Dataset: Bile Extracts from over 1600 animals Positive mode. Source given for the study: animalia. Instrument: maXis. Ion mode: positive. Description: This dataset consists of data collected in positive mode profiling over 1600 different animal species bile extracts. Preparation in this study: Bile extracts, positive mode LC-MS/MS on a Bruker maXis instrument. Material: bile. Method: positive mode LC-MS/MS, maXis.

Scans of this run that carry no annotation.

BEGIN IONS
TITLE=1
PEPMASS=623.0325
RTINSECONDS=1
245.9395 35
269.9382 40
274.9341 40
287.9484 45
289.9439 68
290.9298 48
291.9364 51
311.9492 36
329.9574 36
331.9532 124
333.9473 37
349.9631 33
351.9604 88
352.9440 35
353.9562 49
373.9692 44
393.9707 239
395.9662 64
413.9773 170
415.9725 134
455.9867 214
457.9850 64
475.9933 245
477.9888 383
478.9867 52
540.0065 999
541.0090 112
558.0166 333
559.0211 37
623.0321 943
END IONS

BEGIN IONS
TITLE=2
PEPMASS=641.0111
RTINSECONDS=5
279.2286 204
331.2189 148
539.9872 204
601.8790 177
601.9398 185
602.0226 999
603.0107 236
603.0529 162
END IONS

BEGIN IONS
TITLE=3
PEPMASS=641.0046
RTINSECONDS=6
331.2204 157
510.7310 154
540.0012 161
582.0170 225
602.0189 999
602.8510 157
623.0277 154
END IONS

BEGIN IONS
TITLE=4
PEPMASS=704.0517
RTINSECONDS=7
164.9285 55
601.9914 133
602.0282 239
643.9031 118
644.0156 999
644.9598 86
645.0129 67
END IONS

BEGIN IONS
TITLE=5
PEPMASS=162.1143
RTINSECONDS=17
101.0601 72
101.9280 45
102.0954 999
103.0110 80
103.0434 694
103.1008 40
104.0454 68
130.0568 33
162.1136 575
END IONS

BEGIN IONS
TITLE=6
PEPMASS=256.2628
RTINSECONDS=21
98.9919 50
114.1095 27
119.0375 28
125.0086 30
127.0235 29
130.0496 100
133.0376 31
140.0738 33
141.0607 41
151.0531 75
152.0352 35
157.0492 27
169.0664 35
179.0472 134
180.0557 29
187.0353 28
197.0589 999
198.0589 128
199.0472 28
222.0268 42
243.0271 28
254.1331 25
254.2442 29
256.2628 855
END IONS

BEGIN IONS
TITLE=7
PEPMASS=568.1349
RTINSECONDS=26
113.0375 56
130.0510 172
131.9984 53
140.0232 130
142.0335 68
149.0422 54
168.0119 88
170.0233 115
177.0351 999
178.0144 59
178.0357 75
183.0808 74
185.0369 100
197.0370 60
211.0140 59
211.0775 128
215.0477 125
231.0433 837
232.0488 64
233.0393 78
234.9647 57
235.0240 350
242.0611 57
243.0065 57
243.0430 489
244.0447 61
245.0600 118
270.9966 80
288.0439 72
288.0641 106
306.0654 86
421.0549 119
421.0881 145
422.0924 62
475.0878 101
550.1172 64
END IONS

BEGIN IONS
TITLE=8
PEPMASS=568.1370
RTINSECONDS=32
130.0508 187
131.0486 70
136.0410 180
140.0209 84
142.0382 58
149.0452 47
168.0135 56
170.0294 147
177.0338 999
178.0373 116
179.0328 46
181.0639 63
185.0383 48
193.0624 52
197.0411 49
211.0161 87
211.0730 32
215.0455 48
227.0506 32
231.0422 580
232.0458 79
235.0204 196
236.0215 36
243.0424 371
244.0459 49
245.0616 198
265.0260 32
271.0175 52
288.0687 102
289.0544 27
306.0698 75
318.0628 36
421.0837 123
422.0958 32
475.0879 77
550.1003 33
END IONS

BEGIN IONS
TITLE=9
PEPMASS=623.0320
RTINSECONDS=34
269.9359 35
287.9444 56
289.9423 72
290.9282 49
291.9377 37
309.9515 42
329.9576 38
331.9534 118
333.9496 52
351.9542 75
353.9525 47
371.9707 35
373.9651 57
393.9694 220
395.9686 41
413.9742 160
415.9718 128
455.9868 181
457.9778 67
475.9958 213
477.9905 460
478.9821 41
540.0051 988
541.0115 139
558.0164 351
559.0205 51
623.0321 999
END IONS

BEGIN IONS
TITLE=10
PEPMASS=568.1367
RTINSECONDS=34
130.0536 110
131.0479 64
136.0435 65
140.0203 91
142.0313 40
155.0838 26
168.0114 39
170.0264 103
177.0337 999
178.0347 69
179.0331 43
185.0406 86
193.0599 44
197.0403 44
211.0233 37
211.0721 59
215.0478 65
227.0527 27
230.9962 30
231.0441 585
232.0467 95
233.0444 26
235.0202 217
236.0240 21
243.0423 323
244.0508 27
245.0602 209
246.0563 32
271.0201 92
288.0629 108
306.0764 78
318.0548 21
421.0844 106
422.0782 37
475.0996 78
550.1313 35
END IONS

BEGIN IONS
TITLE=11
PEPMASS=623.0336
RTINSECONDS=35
204.9753 40
287.9517 38
289.9412 76
290.9229 52
291.9381 38
292.9199 34
329.9540 36
331.9541 137
333.9524 41
351.9601 107
352.9452 38
353.9577 53
373.9642 40
391.9767 34
393.9691 218
395.9634 40
413.9754 133
415.9720 123
455.9875 225
457.9797 68
475.9923 228
477.9893 455
478.9910 41
540.0054 999
541.0114 103
558.0160 328
559.0209 36
623.0334 948
END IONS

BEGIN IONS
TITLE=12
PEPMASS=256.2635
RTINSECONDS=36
102.0978 28
126.0271 26
140.0703 39
164.1650 39
167.1228 37
169.1302 36
195.1159 102
196.0537 27
196.1177 33
197.0551 112
198.0594 56
199.0724 30
213.0973 31
217.0347 28
252.0809 28
256.2634 999
END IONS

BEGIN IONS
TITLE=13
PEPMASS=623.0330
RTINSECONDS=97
125.9939 43
204.9759 41
247.9335 35
269.9359 43
287.9482 37
289.9427 72
290.9286 50
291.9409 51
311.9458 33
329.9585 43
331.9527 124
333.9491 34
349.9641 34
351.9598 101
353.9561 57
373.9648 55
391.9718 35
393.9699 213
395.9669 52
413.9760 160
415.9687 156
455.9855 216
457.9789 62
475.9914 252
477.9890 411
478.9848 50
540.0052 999
541.0103 123
558.0167 370
559.0228 44
623.0314 923
END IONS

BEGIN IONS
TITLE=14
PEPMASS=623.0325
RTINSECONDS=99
204.9743 34
269.9368 44
287.9484 52
289.9435 86
290.9241 45
291.9409 46
311.9504 40
329.9537 47
331.9541 117
333.9480 33
349.9662 40
351.9598 88
353.9539 49
373.9623 48
393.9691 213
395.9695 56
413.9758 161
415.9720 132
416.9610 34
455.9878 217
457.9814 60
475.9920 229
477.9874 353
478.9903 55
540.0056 999
541.0045 106
558.0175 336
559.0184 44
623.0310 961
END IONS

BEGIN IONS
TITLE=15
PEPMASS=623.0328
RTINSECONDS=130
245.9382 32
269.9369 42
274.9345 38
287.9482 56
289.9434 74
290.9282 41
291.9405 37
329.9596 54
331.9522 158
333.9465 56
351.9611 84
353.9554 52
373.9674 51
391.9738 35
393.9700 219
395.9617 41
413.9758 143
415.9710 148
455.9865 236
457.9823 84
475.9940 231
477.9886 394
478.9888 46
540.0057 999
541.0065 122
558.0170 368
559.0201 41
623.0303 890
END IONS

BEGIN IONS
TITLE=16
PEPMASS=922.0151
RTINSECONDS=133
125.0880 45
225.1179 45
303.0543 38
331.1072 37
418.9003 36
622.0132 63
922.0158 999
END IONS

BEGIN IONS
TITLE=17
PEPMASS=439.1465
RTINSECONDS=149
169.0968 21
231.0593 34
249.0651 23
312.1241 26
314.1348 129
332.1409 999
333.1457 135
334.1198 29
334.1524 43
341.1677 21
421.1411 23
END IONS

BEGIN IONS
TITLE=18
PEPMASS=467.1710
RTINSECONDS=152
105.0781 21
121.1026 28
128.0644 22
131.0817 24
148.0054 21
169.9766 20
171.1009 21
175.1151 24
195.1169 24
211.1475 54
212.1561 21
225.1624 39
226.1633 27
240.1464 26
251.1622 28
253.1083 22
253.1639 21
268.1032 20
287.0971 31
294.1655 31
314.1378 22
341.1452 23
342.1288 69
342.1633 103
343.1640 27
360.0886 37
360.1688 999
361.1765 195
385.2040 23
449.1705 44
END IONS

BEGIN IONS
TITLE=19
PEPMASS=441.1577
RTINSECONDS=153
134.0968 28
144.1034 24
153.0952 26
189.0360 31
189.1046 26
199.0555 30
205.0443 57
206.0458 25
213.0898 26
218.0105 28
239.1846 26
245.0598 26
254.1264 24
260.0958 34
267.1253 25
268.1494 24
296.1075 34
296.1404 85
314.1487 319
314.1973 51
315.1117 28
315.1670 36
315.1964 36
316.1477 87
317.1658 28
332.1075 29
333.1484 42
334.1550 999
335.1609 108
336.1573 43
424.1774 33
439.1629 32
441.1592 78
END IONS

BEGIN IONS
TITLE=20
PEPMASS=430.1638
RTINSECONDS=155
105.0774 41
121.0280 46
124.0804 54
126.0140 52
136.0782 137
140.0253 37
145.0641 63
145.0956 36
157.1130 39
164.0726 999
165.0759 180
167.0828 38
177.1300 37
197.1400 48
253.1563 47
264.0402 37
277.0633 37
289.0410 60
289.0869 338
290.0581 37
294.1028 39
END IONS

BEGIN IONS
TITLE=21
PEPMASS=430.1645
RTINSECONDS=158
126.0547 51
136.0758 296
142.0535 41
164.0419 176
164.0723 999
165.0589 184
178.0811 48
188.1452 40
209.0824 42
227.1911 51
243.0409 44
244.1326 39
269.0185 40
287.1349 145
288.1277 44
289.0394 45
289.0850 371
290.0663 107
301.0769 49
312.1925 39
END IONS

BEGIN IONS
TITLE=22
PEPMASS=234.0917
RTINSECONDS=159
107.0905 352
181.0979 452
190.0824 358
201.1032 384
204.0642 568
205.0857 368
231.0545 999
END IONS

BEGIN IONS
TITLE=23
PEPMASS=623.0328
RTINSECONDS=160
269.9352 39
287.9500 58
289.9440 70
291.9388 39
311.9468 36
329.9575 52
331.9507 97
333.9495 37
351.9586 72
353.9570 49
373.9651 39
393.9708 208
395.9621 36
413.9736 141
415.9734 156
455.9877 201
457.9835 74
475.9915 207
477.9886 405
478.9820 43
540.0051 995
541.0089 139
558.0162 355
559.0085 37
623.0315 999
END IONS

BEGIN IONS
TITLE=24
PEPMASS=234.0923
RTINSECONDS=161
103.0319 223
154.0644 281
157.0962 213
161.0652 378
163.0658 307
172.0857 213
175.0617 287
181.0828 887
203.1059 177
231.0548 999
END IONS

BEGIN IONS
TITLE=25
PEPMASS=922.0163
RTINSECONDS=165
289.1015 40
317.0482 40
447.1560 44
519.0931 40
680.6434 38
728.3225 51
789.9702 61
922.0157 999
END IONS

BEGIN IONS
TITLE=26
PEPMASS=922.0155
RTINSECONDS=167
468.1114 40
661.2037 40
790.0309 50
922.0034 999
END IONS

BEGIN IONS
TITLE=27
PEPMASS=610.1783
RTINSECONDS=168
101.0245 90
130.0542 154
136.0233 81
136.0437 119
140.0144 115
142.0302 68
142.9295 73
170.0291 103
177.0347 999
178.0349 182
179.0366 85
181.0610 110
185.0391 78
190.0551 80
193.0575 132
211.0686 79
215.0476 103
219.0822 160
231.0423 803
232.0364 70
235.0192 205
243.0252 216
243.0465 270
244.0538 74
245.0601 230
288.0673 123
291.0796 68
306.0798 129
318.0574 114
364.0654 73
377.1175 74
421.0809 226
422.0896 69
423.0846 79
447.1520 68
475.0865 102
END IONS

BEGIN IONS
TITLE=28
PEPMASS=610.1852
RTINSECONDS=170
98.9812 58
108.0402 76
119.0378 114
130.0494 68
131.0495 90
136.0381 78
139.9822 54
169.0451 79
169.0624 92
170.0295 141
177.0349 999
178.0394 82
179.0311 73
183.0891 54
185.0892 85
199.0447 84
199.0658 71
211.0193 116
219.0702 126
231.0447 541
235.0178 259
237.1505 55
243.0457 316
245.0615 397
246.0696 82
271.0150 100
288.0473 81
288.0759 134
306.0563 82
328.2229 58
336.0319 56
421.0820 215
422.0933 76
464.1186 57
550.1330 111
608.2401 59
END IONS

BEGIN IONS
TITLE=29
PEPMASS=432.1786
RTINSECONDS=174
126.0774 21
126.0969 41
131.0862 25
136.0797 152
143.0867 26
145.0969 28
164.0732 999
164.1092 24
165.0403 28
165.0773 84
184.1217 30
239.1776 137
255.0630 44
255.2068 21
256.0654 20
271.0756 25
289.0865 288
290.0892 44
291.0740 27
END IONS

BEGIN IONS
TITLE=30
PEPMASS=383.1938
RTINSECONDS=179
105.0396 20
105.0716 28
117.0731 54
120.0622 22
128.0686 67
129.0719 165
130.0692 49
131.0691 24
132.0888 47
141.0713 21
143.0873 731
144.0876 59
145.0917 23
157.0651 29
158.0967 35
165.0755 55
167.0875 999
168.0929 138
185.1449 21
186.0943 65
195.0807 190
196.0871 34
207.1099 34
213.1386 26
219.1163 64
235.1075 20
236.1428 196
237.1487 68
247.1142 20
264.0812 34
264.1384 290
265.1355 37
337.1911 43
383.1940 56
END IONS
